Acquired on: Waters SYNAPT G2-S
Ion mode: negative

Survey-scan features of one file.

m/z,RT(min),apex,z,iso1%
262.000,1.53,1.5e3,-,-
171.066,1.53,1.4e3,-,-
278.998,1.53,1.2e3,-,-
248.022,1.53,8.7e2,-,-
345.128,1.53,8.3e2,-,-
327.127,1.53,8.2e2,-,-
147.012,1.53,5.7e2,-,-
440.079,1.53,5.4e2,-,-
339.032,1.53,5.0e2,-,-
492.112,1.53,3.2e2,-,-
504.094,1.53,2.8e2,-,-
120.012,1.55,4.2e3,-,-
297.118,1.55,4.1e3,-,-
203.997,1.55,3.8e3,-,-
305.045,1.55,3.2e3,-,-
490.110,1.55,3.0e3,-,-
135.045,1.55,2.7e3,-,-
137.035,1.55,2.2e3,-,-
251.113,1.55,1.8e3,-,-
454.188,1.55,1.8e3,1,9
224.962,1.55,1.4e3,-,-
227.054,1.55,1.2e3,-,-
470.089,1.55,1.2e3,-,-
208.988,1.55,9.8e2,-,-
192.023,1.55,8.3e2,-,-
467.087,1.55,7.7e2,-,-
151.040,1.55,5.4e2,-,-
107.050,1.55,3.9e2,-,-
205.035,1.57,3.2e3,-,-
125.024,1.57,3.1e3,-,-
331.095,1.57,2.3e3,-,-
179.035,1.57,1.9e3,-,-
192.981,1.57,1.8e3,-,-
172.061,1.57,1.6e3,-,-
389.107,1.57,1.5e3,-,-
200.986,1.57,1.5e3,-,-
186.077,1.57,1.4e3,-,-
287.087,1.57,1.4e3,-,-
269.076,1.57,1.3e3,-,-
266.032,1.57,1.2e3,-,-
